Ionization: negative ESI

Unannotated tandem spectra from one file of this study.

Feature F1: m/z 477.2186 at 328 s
m/z;Rel. Int.
407.1400;101
477.2183;999

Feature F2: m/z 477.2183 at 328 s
m/z;Rel. Int.
477.2184;999

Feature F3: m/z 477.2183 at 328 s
m/z;Rel. Int.
407.1388;41
477.2182;999

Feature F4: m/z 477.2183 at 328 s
m/z;Rel. Int.
407.1397;49
477.2184;999

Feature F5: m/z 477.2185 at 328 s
m/z;Rel. Int.
477.2183;999

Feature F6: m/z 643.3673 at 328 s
m/z;Rel. Int.
61.9881;999
580.3723;20

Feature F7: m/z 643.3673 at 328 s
m/z;Rel. Int.
61.9880;999
580.3719;23

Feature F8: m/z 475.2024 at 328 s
m/z;Rel. Int.
460.1795;35
475.2037;999

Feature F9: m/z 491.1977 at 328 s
m/z;Rel. Int.
447.2083;183
491.1976;999

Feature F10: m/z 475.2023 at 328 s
m/z;Rel. Int.
437.1504;999
438.1538;282
475.2023;427

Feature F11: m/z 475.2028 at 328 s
m/z;Rel. Int.
475.2036;999

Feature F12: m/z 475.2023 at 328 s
m/z;Rel. Int.
475.2033;999

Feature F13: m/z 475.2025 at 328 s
m/z;Rel. Int.
116.0507;80
363.1144;93
475.2034;999

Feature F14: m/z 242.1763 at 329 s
m/z;Rel. Int.
89.0243;171
96.9601;100
112.9856;999
115.9207;123
116.9285;344
146.9612;76
174.9561;779
242.1763;194

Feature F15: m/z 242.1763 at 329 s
m/z;Rel. Int.
242.1764;999

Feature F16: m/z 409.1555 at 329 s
m/z;Rel. Int.
409.1556;999

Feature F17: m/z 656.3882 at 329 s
m/z;Rel. Int.
656.3702;999

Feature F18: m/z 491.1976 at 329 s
m/z;Rel. Int.
447.2084;145
491.1980;999

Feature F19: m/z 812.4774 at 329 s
m/z;Rel. Int.
812.4774;999

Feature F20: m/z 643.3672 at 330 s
m/z;Rel. Int.
580.3715;659
581.3748;222
582.3779;43
616.3484;999
617.3514;347
618.3461;332
619.3486;105
620.3510;21
626.3770;794
627.3799;268
628.3823;56
643.3672;260

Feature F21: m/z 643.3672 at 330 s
m/z;Rel. Int.
61.9880;999
580.3710;38
643.3680;247

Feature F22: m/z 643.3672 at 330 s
m/z;Rel. Int.
61.9880;999
580.3718;58
643.3660;292

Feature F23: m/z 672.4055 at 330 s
m/z;Rel. Int.
140.0052;999
152.9958;219
156.0000;522
255.2330;304
256.2367;226
585.3373;590
613.3331;241
628.2931;793

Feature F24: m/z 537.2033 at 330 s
m/z;Rel. Int.
537.2341;999

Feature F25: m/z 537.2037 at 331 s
m/z;Rel. Int.
280.0979;999
537.2006;606

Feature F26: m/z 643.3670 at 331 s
m/z;Rel. Int.
61.9880;999
580.3721;46
643.3673;326

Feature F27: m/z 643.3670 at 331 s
m/z;Rel. Int.
61.9880;999
580.3723;57
643.3670;333

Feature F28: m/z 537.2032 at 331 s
m/z;Rel. Int.
537.2030;999

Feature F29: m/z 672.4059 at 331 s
m/z;Rel. Int.
624.3976;473
625.4012;159
670.4033;999
672.4061;407

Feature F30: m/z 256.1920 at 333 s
m/z;Rel. Int.
214.1814;878
256.1920;999

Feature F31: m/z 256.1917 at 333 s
m/z;Rel. Int.
256.1918;999

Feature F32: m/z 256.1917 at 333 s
m/z;Rel. Int.
214.1811;828
256.1917;999

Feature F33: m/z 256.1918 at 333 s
m/z;Rel. Int.
214.1814;849
256.1920;999

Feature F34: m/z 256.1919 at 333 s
m/z;Rel. Int.
214.1815;999
256.1922;763

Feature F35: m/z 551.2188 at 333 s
m/z;Rel. Int.
551.2187;999

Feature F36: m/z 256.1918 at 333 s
m/z;Rel. Int.
214.1813;999
256.1919;779

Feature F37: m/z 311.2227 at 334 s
m/z;Rel. Int.
171.1028;95
293.2126;125
311.2230;999

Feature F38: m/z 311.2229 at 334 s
m/z;Rel. Int.
311.2230;999

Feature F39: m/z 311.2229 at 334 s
m/z;Rel. Int.
293.2125;145
311.2233;999

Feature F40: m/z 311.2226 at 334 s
m/z;Rel. Int.
171.1028;100
293.2123;129
311.2230;999

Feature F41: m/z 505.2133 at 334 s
m/z;Rel. Int.
377.0924;115
505.2145;999

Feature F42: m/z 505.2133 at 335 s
m/z;Rel. Int.
377.0926;116
505.2142;999

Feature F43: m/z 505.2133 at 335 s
m/z;Rel. Int.
505.2190;999

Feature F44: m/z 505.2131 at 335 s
m/z;Rel. Int.
505.2131;999

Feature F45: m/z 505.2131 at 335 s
m/z;Rel. Int.
435.1725;146
505.2153;999

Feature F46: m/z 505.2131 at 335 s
m/z;Rel. Int.
377.0917;107
505.2141;999

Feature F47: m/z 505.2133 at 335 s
m/z;Rel. Int.
505.2146;999

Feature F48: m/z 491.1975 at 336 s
m/z;Rel. Int.
385.2706;999
386.2737;219
387.2764;30
491.1975;22

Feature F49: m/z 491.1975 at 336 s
m/z;Rel. Int.
422.1271;143
491.1964;999

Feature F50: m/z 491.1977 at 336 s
m/z;Rel. Int.
422.1272;140
491.1970;999

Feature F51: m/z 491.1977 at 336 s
m/z;Rel. Int.
379.1091;96
407.1035;125
422.1268;117
491.1969;999

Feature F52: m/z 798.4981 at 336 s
m/z;Rel. Int.
798.4983;999

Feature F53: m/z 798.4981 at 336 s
m/z;Rel. Int.
313.2245;121
382.2465;112
680.4717;168
768.4886;136
798.4996;999

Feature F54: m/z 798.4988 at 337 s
m/z;Rel. Int.
680.4729;178
798.5009;999

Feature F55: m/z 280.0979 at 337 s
m/z;Rel. Int.
208.1135;306
280.0982;999

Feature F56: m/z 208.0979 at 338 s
m/z;Rel. Int.
208.0981;999

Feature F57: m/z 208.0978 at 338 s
m/z;Rel. Int.
208.0978;999

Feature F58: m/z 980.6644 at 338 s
m/z;Rel. Int.
980.6645;999

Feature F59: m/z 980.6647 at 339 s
m/z;Rel. Int.
116.0717;357
129.1034;913
385.2711;999

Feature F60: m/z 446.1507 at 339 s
m/z;Rel. Int.
349.0858;78
377.0807;182
414.1254;19
418.1557;20
446.1515;999

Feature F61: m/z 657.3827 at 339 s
m/z;Rel. Int.
61.9881;999
594.3886;19

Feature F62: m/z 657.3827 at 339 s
m/z;Rel. Int.
61.9881;999
594.3882;18

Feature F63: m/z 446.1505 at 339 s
m/z;Rel. Int.
446.1505;999

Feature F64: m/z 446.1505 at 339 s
m/z;Rel. Int.
349.0855;86
377.0805;187
414.1243;19
418.1565;20
446.1512;999

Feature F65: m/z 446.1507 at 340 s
m/z;Rel. Int.
304.0881;279
349.0859;433
377.0808;130
414.1252;62
446.1516;999

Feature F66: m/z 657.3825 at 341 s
m/z;Rel. Int.
61.9881;999
594.3875;34
657.3833;281

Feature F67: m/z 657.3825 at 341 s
m/z;Rel. Int.
61.9881;999
125.0179;15
169.0075;30
341.2192;17
594.3879;47
657.3833;306

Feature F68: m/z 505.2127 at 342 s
m/z;Rel. Int.
435.1720;415
505.2164;999

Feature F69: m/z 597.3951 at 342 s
m/z;Rel. Int.
484.3385;13
521.2075;25
522.2109;10
594.3868;999
595.3896;352
597.3949;11

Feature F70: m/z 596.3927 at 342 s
m/z;Rel. Int.
594.3868;999
596.3925;70

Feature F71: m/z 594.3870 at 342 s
m/z;Rel. Int.
594.3870;999

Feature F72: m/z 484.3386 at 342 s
m/z;Rel. Int.
484.3386;999

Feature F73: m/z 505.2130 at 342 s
m/z;Rel. Int.
435.1724;558
505.2170;999

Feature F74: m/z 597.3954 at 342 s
m/z;Rel. Int.
88.0404;60
169.0077;62
328.2066;50
329.2089;56
330.2112;35
342.2221;57
343.2249;68
344.2271;48
471.3459;29
472.3474;51
597.3964;999
